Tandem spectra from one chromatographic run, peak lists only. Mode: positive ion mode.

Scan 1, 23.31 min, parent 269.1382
strong (>30%): 54.9621 56.9800 70.9990 99.0630 99.9840 158.0591
medium (5-30%): 69.0371 85.0240 95.0160 196.0700

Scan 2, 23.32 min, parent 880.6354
strong (>30%): 86.0690 104.0770 184.0670 502.3181 503.1720 503.5320 538.5980 539.4920 539.8200 557.3880

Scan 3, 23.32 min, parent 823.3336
strong (>30%): 86.0611 184.0240 490.0560 764.4810
medium (5-30%): 162.9841 340.3020 502.3501 521.2870 623.4321 763.3860

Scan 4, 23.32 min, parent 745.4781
strong (>30%): 146.9590 184.0311 599.6301 621.5940
medium (5-30%): 81.0531 184.9980
weak (<5%): 95.1200 465.3320

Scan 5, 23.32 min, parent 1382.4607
strong (>30%): 462.7900 490.7770 532.9720 574.8370 599.4280 616.8561 675.9260 692.1230 698.9241 786.0730

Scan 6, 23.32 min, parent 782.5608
strong (>30%): 184.0140 184.8120
medium (5-30%): 87.9160 126.0490 185.8740

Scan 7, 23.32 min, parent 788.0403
strong (>30%): 71.0120 85.0490 184.0790 267.3070 310.3500 490.0341 534.2450
medium (5-30%): 292.2701 533.8330 578.1230

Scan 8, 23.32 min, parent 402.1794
strong (>30%): 99.0791 221.0550 222.0490 225.0240 226.0150 239.1330 240.0901 295.1110 296.1420 300.0171

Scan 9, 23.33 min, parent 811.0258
strong (>30%): 184.0750 502.4020
medium (5-30%): 86.1120 185.0700 338.1161 503.0941 520.2490
weak (<5%): 125.0320 443.1771 503.5280

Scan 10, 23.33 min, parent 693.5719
strong (>30%): 184.0921 185.0450 186.1241
medium (5-30%): 86.0910 187.1300

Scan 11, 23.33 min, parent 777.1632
strong (>30%): 85.0560 95.0741 184.1060 239.2110 300.2510 512.0100 521.9570 760.1310
medium (5-30%): 80.9820 717.0330

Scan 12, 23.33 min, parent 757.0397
strong (>30%): 184.0690
medium (5-30%): 185.0650 186.0730
weak (<5%): 86.1100

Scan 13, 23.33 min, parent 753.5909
strong (>30%): 184.0190
medium (5-30%): 185.0871 570.6020
weak (<5%): 86.1111

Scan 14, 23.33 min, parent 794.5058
strong (>30%): 184.0600
medium (5-30%): 86.0900 162.9720 735.4630
weak (<5%): 184.9281 524.1650

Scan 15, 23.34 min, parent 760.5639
strong (>30%): 184.1201
medium (5-30%): 185.0490 186.0201
weak (<5%): 187.0880

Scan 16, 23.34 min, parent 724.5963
strong (>30%): 184.0510 541.5101
medium (5-30%): 85.9971 185.0421 186.0410 187.0231 341.3091 600.4580 665.4450 665.8970

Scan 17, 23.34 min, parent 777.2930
strong (>30%): 146.9971 184.0811 596.5541 720.5640
medium (5-30%): 86.0550 574.5400 595.5310
weak (<5%): 287.1901 573.5450 719.4630

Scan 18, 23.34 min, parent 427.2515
strong (>30%): 139.1210 185.1371 203.1051
medium (5-30%): 56.9940 71.0540 121.1261 228.9850
weak (<5%): 81.0431

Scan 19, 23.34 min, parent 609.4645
strong (>30%): 215.0710
medium (5-30%): 159.0060 271.1280
weak (<5%): 97.0890

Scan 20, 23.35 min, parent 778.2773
strong (>30%): 146.9790 595.4821 719.5560
medium (5-30%): 86.1040 184.0860 286.2501 573.5420
weak (<5%): 463.2210

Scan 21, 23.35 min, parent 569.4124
strong (>30%): 513.4160
medium (5-30%): 405.1430 457.3120
weak (<5%): 225.1830 271.2480 322.9081 369.3850 487.0581

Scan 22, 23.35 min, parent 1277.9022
strong (>30%): 184.1140
medium (5-30%): 104.0421 184.9910 496.3370 782.7191
weak (<5%): 198.0060 478.1411

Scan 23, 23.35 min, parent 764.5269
strong (>30%): 184.0901 623.5710
medium (5-30%): 80.9421 85.9891 95.1031 337.1501 502.3951 575.4611
weak (<5%): 184.9991 203.0940

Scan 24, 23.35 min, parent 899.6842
strong (>30%): 81.0690 184.1240 219.2661 269.1060 302.2040
medium (5-30%): 220.2701 329.2630 494.1860 508.1320 631.8750

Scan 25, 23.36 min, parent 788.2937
strong (>30%): 184.0370
medium (5-30%): 71.0720 95.0940 184.9830 267.3350 268.3270 283.8810 310.2111 311.3450 489.9441

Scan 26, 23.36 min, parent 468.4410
strong (>30%): 184.0750 368.4050
medium (5-30%): 71.0570 88.9670 104.1170 133.1291 142.1220 311.1100 384.7680 433.1940

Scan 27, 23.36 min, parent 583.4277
strong (>30%): 472.3380 528.3760
medium (5-30%): 527.4670
weak (<5%): 471.1770 471.4780

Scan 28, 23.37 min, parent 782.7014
strong (>30%): 183.8290
medium (5-30%): 183.0550 502.3740 520.4080
weak (<5%): 97.9650 99.9220 125.9950 599.6090

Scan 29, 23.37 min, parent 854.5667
strong (>30%): 184.0930 671.5650
medium (5-30%): 86.0731 146.9581 283.0510 284.0490 285.0100 572.6201 795.5620
weak (<5%): 649.5090

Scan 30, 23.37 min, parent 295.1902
strong (>30%): 224.9780
medium (5-30%): 57.0070 73.0331 91.0161 227.0550

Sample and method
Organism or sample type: Homo sapiens
Mass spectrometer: Orbitrap Eclipse
Study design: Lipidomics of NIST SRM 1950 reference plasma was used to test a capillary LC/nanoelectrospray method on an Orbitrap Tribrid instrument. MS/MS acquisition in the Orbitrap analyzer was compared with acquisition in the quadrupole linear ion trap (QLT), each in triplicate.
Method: MS/MS in quadrupole linear ion trap
Material: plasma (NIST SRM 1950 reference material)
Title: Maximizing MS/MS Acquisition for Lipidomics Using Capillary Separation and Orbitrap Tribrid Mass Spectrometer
